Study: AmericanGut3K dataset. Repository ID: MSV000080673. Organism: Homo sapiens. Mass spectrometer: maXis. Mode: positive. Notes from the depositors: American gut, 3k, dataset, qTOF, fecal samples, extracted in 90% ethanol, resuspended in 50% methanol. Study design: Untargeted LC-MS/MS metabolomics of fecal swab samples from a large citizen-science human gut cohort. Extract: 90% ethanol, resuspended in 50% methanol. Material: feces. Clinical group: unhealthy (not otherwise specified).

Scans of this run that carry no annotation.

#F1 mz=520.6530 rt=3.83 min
mz,RelativeIntensity
133.0863,100
89.0587,66
177.1127,54
221.1400,33
80.0543,32
124.0812,30
102.0669,24
146.0954,19
155.0996,18
199.1271,18
168.1071,14
87.0434,13
518.3220,9
164.1042,8
117.0901,7
178.1143,7
283.1702,6
111.0719,6

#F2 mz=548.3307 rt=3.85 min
mz,RelativeIntensity
133.0865,100
89.0596,76
177.1120,58
155.0996,29
221.1404,23
199.1259,20
124.0795,19
146.0942,14
243.1522,13
87.0430,13
80.0540,11
166.0906,11
188.1029,10
102.0683,10
265.1641,9
210.1179,8
144.0775,8
254.1422,7

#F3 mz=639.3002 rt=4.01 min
mz,RelativeIntensity
639.3018,100
301.1552,67
429.1663,31
89.0610,18
302.1595,14
430.1658,13
133.0866,12
329.1475,12
431.1849,11
413.1746,11
328.1465,10
273.1562,8
343.1609,8
401.1631,8
636.2941,7
399.2036,7
221.1394,6
272.1128,6

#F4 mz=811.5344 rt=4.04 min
mz,RelativeIntensity
405.2666,100
371.2570,81
353.2494,72
387.2518,69
369.2429,57
355.2656,48
389.2710,41
406.2673,28
335.2363,22
372.2612,19
388.2611,17
341.2422,16
351.2339,14
323.2397,12
339.1346,11
370.2385,11
407.2174,10
407.2796,10

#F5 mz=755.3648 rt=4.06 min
mz,RelativeIntensity
343.1653,100
268.1339,85
301.1559,55
755.3638,43
280.1346,37
443.1932,29
269.1352,29
403.2005,28
592.3178,23
591.3180,23
630.2790,17
404.2049,15
568.2929,14
344.1617,13
445.2010,11
89.0587,10
209.1308,10
394.2259,9

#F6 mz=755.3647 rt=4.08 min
mz,RelativeIntensity
343.1679,100
301.1561,53
268.1345,44
755.3705,22
269.1346,20
568.2814,20
403.2049,19
591.3195,14
404.2088,11
466.2317,11
630.2793,10
279.1227,10
344.1696,10
393.2119,9
226.1161,9
444.2014,9
443.1949,8
569.2870,8

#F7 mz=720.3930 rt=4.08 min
mz,RelativeIntensity
720.3947,100
343.1691,53
357.1679,44
166.0916,21
273.1553,20
133.0868,19
551.3276,18
592.3207,18
428.2453,17
472.2479,17
718.3782,16
429.2586,14
596.3373,14
479.3111,13
602.8036,12
466.2469,12
394.2148,12
313.1660,11

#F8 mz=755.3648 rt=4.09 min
mz,RelativeIntensity
343.1670,100
268.1324,55
755.3646,43
301.1544,42
280.1349,32
344.1723,23
568.2823,23
591.3236,23
269.1390,20
403.1988,19
302.1574,13
393.2118,12
133.0871,11
630.2834,10
87.0437,10
466.2202,10
404.2080,10
177.1120,9

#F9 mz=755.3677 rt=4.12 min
mz,RelativeIntensity
343.1664,100
268.1345,78
301.1565,49
344.1704,41
280.1326,26
630.2817,21
269.1384,20
591.3204,17
466.2367,16
403.2046,11
443.1891,11
370.1773,11
592.3281,11
506.1989,10
631.2995,9
445.2097,9
569.2811,9
467.2528,9

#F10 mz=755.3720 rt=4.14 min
mz,RelativeIntensity
343.1655,100
268.1347,71
755.3719,52
301.1566,45
344.1698,20
591.3250,15
445.2122,14
506.2300,13
462.2450,11
393.2155,11
465.2021,11
467.2421,9
325.1542,9
568.2783,8
466.2312,8
291.1705,8
269.1384,7
273.1594,7

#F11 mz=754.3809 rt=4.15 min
mz,RelativeIntensity
343.1645,100
754.3822,96
268.1330,92
301.1564,49
344.1709,26
591.3163,25
393.2152,22
403.2093,15
468.2432,13
568.2794,12
466.2346,12
370.1748,12
592.3184,11
357.1670,11
507.2362,11
269.1336,11
180.1039,11
462.2418,11

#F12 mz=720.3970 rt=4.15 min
mz,RelativeIntensity
720.3973,100
343.1641,28
357.1644,12
591.3210,12
344.1589,10
428.2589,10
191.0789,10
466.2399,8
717.4457,8
370.1781,7
273.1751,6
296.1758,6
452.2382,5
718.3792,5
123.1187,5
166.0850,5
218.0796,5
284.1427,5

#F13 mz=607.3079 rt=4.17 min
mz,RelativeIntensity
166.0862,100
291.1681,72
605.3018,30
167.0903,27
148.0782,25
604.3182,25
221.1375,24
299.1324,21
292.1765,18
89.0588,17
480.2155,16
357.1390,15
407.2103,15
239.1190,13
301.1520,13
303.1701,12
359.1632,12
87.0416,12

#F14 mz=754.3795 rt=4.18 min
mz,RelativeIntensity
754.3799,100
343.1661,52
268.1324,32
506.2304,19
630.2904,12
344.1741,11
357.1637,11
301.1521,10
445.1882,9
507.2350,9
465.2170,8
591.3201,7
166.0867,7
463.2497,7
466.2345,6
394.2331,6
391.1999,6
710.3946,6

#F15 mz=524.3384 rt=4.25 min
mz,RelativeIntensity
524.3394,100
398.2037,12
522.2634,6
522.2992,6
266.1460,5
240.1891,5
120.0911,4
162.1306,4
302.1614,4
186.0674,4
507.3326,4
159.0948,4
423.1118,4
230.1367,4
298.1375,4
318.7013,4
335.1255,4
463.2880,4

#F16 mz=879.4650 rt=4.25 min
mz,RelativeIntensity
879.4673,100
631.3043,30
632.3088,23
508.2442,23
434.2097,21
507.2456,19
633.3413,14
506.2281,11
245.1528,11
343.0775,10
369.2346,10
289.8515,10
333.2061,10
450.2276,10
375.2869,9
309.2521,9
707.3767,9
485.2101,9

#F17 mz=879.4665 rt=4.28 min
mz,RelativeIntensity
879.4682,100
631.3147,91
507.2350,28
508.2289,23
506.2299,20
632.3118,19
448.2225,15
343.1606,15
355.2602,13
509.2419,12
755.3998,11
877.3312,11
434.2096,11
435.2161,11
409.1681,9
229.1471,9
361.2258,9
357.2898,9

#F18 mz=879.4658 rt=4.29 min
mz,RelativeIntensity
879.4698,100
631.3116,59
632.3211,27
507.2266,20
434.2068,16
506.2300,16
877.4625,14
508.2431,12
357.2716,10
435.2138,9
404.2480,9
629.2901,8
289.1657,8
343.1746,7
755.3860,7
344.1720,6
356.2708,6
375.1968,6

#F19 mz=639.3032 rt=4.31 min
mz,RelativeIntensity
639.3026,100
301.1548,56
429.1672,56
431.1850,31
516.2296,26
430.1680,18
329.1503,13
303.1286,12
124.0743,10
328.1499,10
637.2758,10
517.2503,9
401.1724,9
288.1524,8
255.1483,8
229.1294,8
353.1507,8
413.1611,8

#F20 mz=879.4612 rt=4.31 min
mz,RelativeIntensity
879.4716,100
357.2779,88
631.3164,62
358.2834,41
507.2409,38
351.2328,31
508.2475,30
632.3245,27
343.1709,18
369.2424,17
506.2327,16
375.2849,14
509.2487,14
434.2095,13
373.2700,11
387.2529,11
119.0870,9
755.3845,9

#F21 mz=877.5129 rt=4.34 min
mz,RelativeIntensity
357.2792,100
358.2821,27
353.2481,13
369.2427,8
375.2902,8
339.2702,8
387.2525,6
389.2698,6
779.5483,5
761.5352,4
335.2378,4
351.2305,4
781.5617,4
371.2591,4
195.1394,3
340.2693,3
780.5488,3
215.1819,2

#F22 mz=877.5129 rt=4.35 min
mz,RelativeIntensity
357.2793,100
358.2813,23
353.2465,14
375.2907,7
369.2425,7
389.2683,7
339.2691,7
387.2532,7
779.5453,6
781.5620,6
371.2556,4
335.2365,4
761.5388,4
407.2785,4
359.2858,4
351.2337,3
780.5500,3
340.2749,3

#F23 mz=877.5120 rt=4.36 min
mz,RelativeIntensity
357.2798,100
358.2827,21
353.2478,13
405.2639,9
369.2412,9
375.2933,9
387.2539,9
389.2689,8
407.2760,7
371.2568,7
339.2678,6
631.3119,6
779.5464,5
781.5621,5
406.2682,4
359.2905,4
351.2280,4
780.5503,4

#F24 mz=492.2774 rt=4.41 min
mz,RelativeIntensity
357.2798,100
492.2794,72
358.2841,28
392.3170,19
397.2674,14
385.2230,13
393.3124,9
359.2820,9
215.1762,8
161.1304,6
177.1070,6
275.1989,6
235.1681,6
209.1365,6
186.1426,6
446.2678,5
203.1814,5
119.0847,5

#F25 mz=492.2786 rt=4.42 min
mz,RelativeIntensity
357.2792,100
492.2785,56
358.2828,40
397.2713,26
135.1195,19
490.3525,17
385.2218,14
309.2640,11
81.0683,10
339.2689,10
244.2161,10
375.2889,8
474.2831,8
175.1459,7
367.2068,7
161.1210,7
120.0902,7
195.1325,7

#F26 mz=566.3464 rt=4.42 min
mz,RelativeIntensity
132.0796,100
178.0859,89
566.3458,44
411.2022,40
429.2097,38
527.1843,31
412.1998,25
545.1888,21
133.0856,12
409.1885,11
509.1660,11
131.0724,10
317.1181,10
129.1142,10
173.1067,10
564.3786,9
563.3793,9
179.0889,8

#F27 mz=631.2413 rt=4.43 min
mz,RelativeIntensity
345.1481,100
631.2368,20
346.1529,17
591.3099,10
126.0912,9
526.1268,8
359.1572,7
241.0968,7
343.1701,7
133.0913,6
345.4295,6
529.1384,6
162.0987,6
111.0838,6
121.0370,6
486.1747,6
260.1419,6
252.1469,5

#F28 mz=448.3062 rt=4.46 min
mz,RelativeIntensity
430.2974,100
448.3115,54
431.2969,34
355.2603,26
337.2542,25
319.2445,24
76.0397,21
412.2877,13
211.1485,13
356.2690,10
237.1627,9
265.2005,9
159.1177,8
413.3129,8
161.1342,7
432.3007,7
195.1243,7
143.0844,6

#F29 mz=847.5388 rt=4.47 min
mz,RelativeIntensity
357.2803,100
358.2810,28
375.2842,12
263.2067,8
261.1826,6
201.1629,6
175.1476,6
339.2712,6
215.1767,5
247.1731,5
359.2853,4
767.5805,4
243.2111,4
147.1189,4
749.5706,4
321.2610,4
397.2711,4
243.1527,3

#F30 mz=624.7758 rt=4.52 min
mz,RelativeIntensity
622.0291,100
343.1659,19
623.0326,19
591.3181,11
540.0063,9
528.1467,5
344.1695,5
592.3196,5
245.9383,3
558.0166,3
393.9722,3
477.9902,3
475.9940,3
530.1436,3
532.1448,2
455.9886,2
351.9563,2
247.9326,2

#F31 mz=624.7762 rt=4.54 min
mz,RelativeIntensity
622.0297,100
343.1660,22
623.0313,19
591.3190,13
540.0063,8
592.3220,6
344.1685,6
393.9706,5
530.1454,5
528.1442,4
245.9361,4
477.9907,3
331.9544,3
466.2336,3
413.9731,3
243.9409,3
532.1429,3
558.0206,2

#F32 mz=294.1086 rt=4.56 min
mz,RelativeIntensity
294.1099,100
276.1123,12
109.1082,12
219.1466,11
267.7138,10
197.1330,9
101.0622,9
147.1077,9
215.0989,9
196.0740,8
279.1544,8
171.1357,7
248.8610,7
97.9912,6
185.1320,6
259.1763,6
277.2191,6
273.0563,6

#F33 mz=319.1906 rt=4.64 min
mz,RelativeIntensity
165.0891,100
319.1876,60
203.1084,44
125.0983,21
283.1709,19
301.1539,18
218.1280,16
121.0991,15
302.1786,15
93.0763,15
166.1034,14
188.0815,14
201.1387,13
124.0749,12
137.0952,12
241.1977,12
201.0953,12
158.1107,11

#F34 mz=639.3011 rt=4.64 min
mz,RelativeIntensity
639.3015,100
301.1555,98
516.2336,35
431.1771,35
429.1583,29
637.2896,19
430.1596,16
432.1887,15
414.1686,15
257.1300,14
259.1462,13
285.1129,12
302.1584,10
464.0816,10
293.1437,10
636.2816,9
329.1519,9
514.1942,9

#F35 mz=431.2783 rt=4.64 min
mz,RelativeIntensity
431.2784,100
429.2602,19
412.2834,9
413.2576,5
415.2688,5
268.8926,5
285.1901,5
351.2273,5
393.1929,5
429.3693,5
111.0836,4
259.1653,4
267.2117,4
175.1124,4
239.1757,4
353.2509,4
365.2379,4
392.1287,4

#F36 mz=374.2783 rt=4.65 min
mz,RelativeIntensity
355.2643,100
356.2686,40
374.2778,14
254.2039,9
213.1645,8
239.1780,8
119.0874,8
145.1013,7
247.1677,6
199.1456,6
240.1837,6
159.1180,5
161.1340,5
245.1566,5
173.1333,5
147.1174,4
193.1220,4
191.1076,4

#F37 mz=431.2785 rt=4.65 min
mz,RelativeIntensity
431.2759,100
429.2584,14
131.0841,10
413.2897,9
183.1152,8
91.0525,7
107.0880,7
388.2841,7
225.0620,6
376.2237,6
429.3375,6
290.0718,6
395.2645,6
298.8005,6
300.1884,6
274.9365,6
428.7575,6
337.2502,5

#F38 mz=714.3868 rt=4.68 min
mz,RelativeIntensity
589.3007,100
714.3845,60
464.2197,48
590.3043,43
465.2233,37
301.1561,13
467.2291,11
466.2158,9
425.1885,8
283.1332,7
591.3087,7
380.2022,7
392.1839,7
287.1375,6
393.2067,6
333.1812,5
385.2345,5
712.4440,5

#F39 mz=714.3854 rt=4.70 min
mz,RelativeIntensity
589.3034,100
464.2181,92
714.3846,85
590.3091,18
392.1944,15
466.2319,9
406.2241,8
465.2375,7
177.1099,6
405.2024,6
302.1697,6
436.2242,5
164.0697,5
279.1754,5
529.2806,5
309.2148,5
133.0858,5
666.4020,4

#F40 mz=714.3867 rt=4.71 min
mz,RelativeIntensity
714.3881,100
589.3002,97
464.2152,60
590.2990,36
465.2225,33
466.2283,19
301.1500,14
467.2428,14
591.3201,13
712.4083,10
392.2014,9
177.0602,8
390.1858,7
299.1348,7
279.1241,7
422.2234,7
503.7443,7
404.1830,6

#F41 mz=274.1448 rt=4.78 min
mz,RelativeIntensity
274.1472,100
135.0436,95
201.0534,79
202.0568,36
143.0473,26
171.0473,22
145.0659,13
259.1729,12
136.0466,9
272.0969,9
150.0622,7
218.0857,7
212.8199,7
101.0447,7
232.1012,7
115.0591,6
86.0963,6
159.0441,6

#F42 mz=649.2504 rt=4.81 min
mz,RelativeIntensity
299.1393,100
649.2551,39
300.1434,29
428.1524,10
326.1194,8
205.0942,7
225.1022,6
255.1128,6
273.1240,6
253.1308,6
286.1272,6
301.1410,6
244.0984,5
227.1180,5
302.1569,5
240.0950,5
400.1595,5
272.1577,5

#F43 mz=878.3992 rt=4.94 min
mz,RelativeIntensity
308.1263,100
593.2621,28
309.1295,19
326.1362,17
594.2657,13
327.1389,2
310.1316,2
595.2696,2

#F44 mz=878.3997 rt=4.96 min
mz,RelativeIntensity
308.1260,100
593.2642,37
309.1301,18
326.1367,15
594.2660,12
595.2656,3
327.1401,2
310.1339,2

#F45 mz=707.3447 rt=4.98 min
mz,RelativeIntensity
458.1845,100
459.1896,66
707.3416,59
582.2596,41
457.1716,26
460.1892,23
385.1577,20
583.2768,16
431.1956,13
413.2670,10
441.1899,8
413.1794,8
397.1581,8
386.1616,8
414.1892,7
339.1998,6
133.0971,6
337.1354,6

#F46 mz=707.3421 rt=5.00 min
mz,RelativeIntensity
458.1850,100
459.1917,79
707.3445,64
582.2601,31
413.2655,28
385.1568,26
457.1730,22
391.2867,20
441.1819,20
583.2637,19
460.2018,18
439.1684,15
399.1702,12
705.4505,12
286.1401,11
431.1861,10
584.2603,10
566.2788,10

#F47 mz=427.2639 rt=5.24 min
mz,RelativeIntensity
285.2422,100
408.2480,23
286.2462,13
254.2482,13
427.2610,9
409.2604,7
216.0648,4
365.2086,4
287.2476,4
211.2070,3
425.2585,2
99.1157,2
255.2448,2
99.0839,2
110.1037,2
79.0554,2
147.1163,2
191.1512,2

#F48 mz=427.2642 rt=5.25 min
mz,RelativeIntensity
285.2428,100
286.2467,33
408.2518,19
427.2640,19
254.2542,10
216.0669,9
365.2088,8
366.2140,6
155.0120,6
198.0564,4
142.0235,4
409.2464,4
286.1164,4
425.2509,3
211.2108,3
156.1214,3
409.2791,3
173.1311,3

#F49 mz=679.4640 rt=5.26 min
mz,RelativeIntensity
679.4622,100
313.1541,11
677.2968,5
676.5131,5
677.3988,4
340.2917,3
520.2715,3
146.0975,3
514.8351,3
172.9497,3
256.1684,3
191.1086,3
203.0422,3
226.1272,3
371.2295,3
371.2740,3
141.0936,3
204.1085,3

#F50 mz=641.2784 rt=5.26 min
mz,RelativeIntensity
641.2859,100
639.2939,42
579.2820,19
313.2745,17
580.2867,15
522.2266,14
327.1426,14
137.1352,13
318.3010,12
199.1478,12
249.0125,12
259.1673,12
145.0572,11
143.0827,11
165.1318,11
582.2600,11
599.2598,11
568.1998,11

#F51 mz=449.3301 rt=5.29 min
mz,RelativeIntensity
449.3268,100
405.1599,29
421.1365,28
423.1771,18
422.1411,18
444.1601,16
311.2271,15
415.2988,14
176.1608,13
441.7739,13
191.1075,13
232.1492,12
131.0874,12
445.1383,12
383.0904,11
446.1726,11
205.1253,11
405.2000,11

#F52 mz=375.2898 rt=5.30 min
mz,RelativeIntensity
375.2928,100
357.2819,71
339.2734,23
373.2417,21
373.3067,20
341.2563,16
85.0638,16
159.1159,15
330.8687,15
356.2882,14
241.1939,13
137.1388,12
342.2603,12
211.1494,11
358.2874,11
296.0404,11
273.1782,11
115.0893,10

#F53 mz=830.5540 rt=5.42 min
mz,RelativeIntensity
440.2775,100
299.2583,85
441.2815,18
300.2621,12
437.1910,4
268.2616,3
422.2766,3
829.0245,3
301.2641,3
437.1631,3
413.2660,3
442.2816,3
828.4975,2
155.0708,2
355.2618,2
828.5635,2
173.0900,2
808.4685,2

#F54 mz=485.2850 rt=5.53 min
mz,RelativeIntensity
313.2765,100
314.2772,27
393.2406,11
155.0119,11
449.2692,8
247.0525,5
87.0546,5
240.2446,5
239.2429,5
85.1001,5
98.9836,5
483.2708,5
299.2617,4
315.2816,4
467.2792,4
95.0862,4
338.1909,4
424.2350,4

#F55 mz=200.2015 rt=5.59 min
mz,RelativeIntensity
200.2030,100
88.0766,9
93.0699,7
114.9704,4
189.2130,4
158.9610,4
126.0997,3
81.0685,3

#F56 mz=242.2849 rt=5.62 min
mz,RelativeIntensity
242.2864,100
227.1983,6
95.0842,6
109.1024,6
195.0445,6
235.0074,5

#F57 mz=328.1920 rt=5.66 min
mz,RelativeIntensity
328.1955,100
131.0494,94
161.0606,43
132.0524,19
167.1335,19
162.0659,16
229.1222,10
206.1505,9
103.0526,9
149.0562,8
267.2102,7
85.1076,6
188.9688,6
227.1064,6
95.0140,6
155.0671,6
197.0857,6
132.0013,5

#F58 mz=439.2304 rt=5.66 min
mz,RelativeIntensity
439.2328,100
437.2506,28
319.1815,16
379.2116,11
437.1888,10
437.3390,8
81.0696,8
135.1179,7
177.1619,5
423.3289,5
352.2432,4
121.1021,4
259.1649,4
328.1723,4
97.0620,4
134.1042,4
93.0655,3
394.4442,3

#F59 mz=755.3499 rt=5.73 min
mz,RelativeIntensity
755.3467,100
753.3698,44
696.3263,34
695.3381,28
313.2189,24
753.3161,18
694.3637,16
693.3215,16
453.2599,14
89.0583,14
576.2734,13
516.2614,13
455.2473,12
635.3274,12
751.3569,11
388.2911,11
187.1112,11
212.1165,11

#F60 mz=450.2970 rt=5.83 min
mz,RelativeIntensity
450.3011,100
313.2780,34
278.2842,26
326.2698,20
373.2097,12
432.2962,11
296.2941,10
431.3160,10
436.2821,10
366.2620,10
373.7199,10
155.0090,9
435.2874,9
91.0015,8
334.2040,8
123.1170,8
397.3092,8
412.4510,8
